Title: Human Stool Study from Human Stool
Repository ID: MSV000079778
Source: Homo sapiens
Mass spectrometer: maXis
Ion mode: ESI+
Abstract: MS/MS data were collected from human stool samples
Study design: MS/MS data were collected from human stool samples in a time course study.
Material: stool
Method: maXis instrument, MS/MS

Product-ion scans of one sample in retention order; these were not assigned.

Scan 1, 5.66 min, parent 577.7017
(102.072 20.5) (124.085 18.3) (133.092 100.0) (144.083 50.0) (146.099 11.1) (155.105 9.2) (166.097 35.9) (175.103 7.6) (177.119 82.5) (178.124 7.3) (188.110 22.2) (221.147 20.7) (265.176 7.0) (437.255 7.1)

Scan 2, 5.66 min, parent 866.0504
(131.075 8.4) (133.092 100.0) (144.083 43.8) (155.105 7.9) (166.097 45.5) (175.103 10.5) (177.119 71.7) (178.122 9.5) (188.110 31.3) (210.125 17.5) (221.147 24.0) (232.138 10.9) (254.152 9.6) (265.177 8.8)

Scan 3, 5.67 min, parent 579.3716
(102.072 43.1) (117.095 4.0) (124.085 29.5) (131.074 4.4) (133.091 100.0) (134.094 6.1) (144.081 5.6) (146.099 20.7) (155.104 15.2) (166.095 4.5) (175.102 3.9) (177.118 46.6) (178.122 4.7) (221.146 6.6)

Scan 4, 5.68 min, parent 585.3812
(102.072 35.3) (124.086 27.5) (131.075 7.4) (133.091 100.0) (134.094 6.7) (144.082 20.9) (146.099 20.9) (155.105 17.0) (166.095 12.0) (168.112 7.4) (177.119 62.5) (188.109 6.6) (221.146 13.2) (349.196 6.3)

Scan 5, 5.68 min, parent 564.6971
(102.072 41.0) (124.085 27.7) (133.090 100.0) (144.084 9.9) (146.098 18.8) (155.103 19.2) (177.118 43.8) (221.149 12.3) (315.183 36.7) (316.186 11.5) (422.258 24.6) (423.262 11.9) (440.269 8.9) (441.276 8.6)

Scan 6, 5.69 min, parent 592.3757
(102.071 15.8) (124.085 17.1) (133.091 100.0) (144.082 41.8) (146.099 8.5) (155.104 12.0) (166.096 30.6) (177.118 70.7) (188.110 17.5) (210.123 10.0) (221.146 19.5) (299.185 12.3) (300.193 13.6) (470.282 6.9)

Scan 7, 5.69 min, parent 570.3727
(102.071 42.5) (111.076 9.7) (124.085 32.2) (130.068 8.1) (133.091 100.0) (144.081 30.6) (146.100 15.3) (155.105 18.5) (166.095 15.3) (168.112 13.8) (177.119 69.4) (180.108 15.0) (221.146 13.5) (437.245 9.7)

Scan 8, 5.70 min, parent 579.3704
(102.071 49.9) (111.076 6.0) (113.063 6.4) (117.094 5.3) (124.084 33.1) (131.074 5.6) (133.090 100.0) (134.093 7.5) (146.097 20.4) (155.103 18.5) (168.110 6.5) (175.102 6.0) (177.117 46.9) (221.146 9.5)

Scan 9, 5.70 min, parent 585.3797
(102.070 38.9) (124.085 36.6) (133.090 100.0) (144.081 23.4) (146.098 18.0) (155.103 9.7) (166.095 17.6) (168.110 8.9) (175.102 6.0) (177.117 59.2) (178.119 5.8) (221.145 14.1) (525.301 5.9) (569.332 5.4)

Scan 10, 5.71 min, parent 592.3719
(102.071 46.0) (124.085 37.2) (133.090 100.0) (144.080 7.3) (146.098 22.8) (155.103 21.0) (177.117 48.8) (221.145 8.4) (299.184 30.6) (300.192 65.6) (301.195 15.2) (425.280 18.8) (468.264 9.3) (470.278 6.7)

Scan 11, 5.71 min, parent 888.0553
(102.071 23.6) (124.084 13.3) (133.090 100.0) (144.081 19.6) (146.098 16.2) (155.104 11.5) (166.095 18.1) (175.103 7.9) (177.117 72.6) (178.122 7.9) (180.106 7.7) (188.108 10.8) (210.122 8.2) (221.145 24.5)

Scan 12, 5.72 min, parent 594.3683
(102.071 42.0) (124.084 34.7) (133.090 84.8) (146.098 18.4) (155.103 13.8) (177.117 37.8) (285.170 6.8) (299.184 43.2) (300.192 100.0) (301.196 19.5) (425.279 26.0) (426.282 7.2) (468.265 13.0) (470.281 7.0)
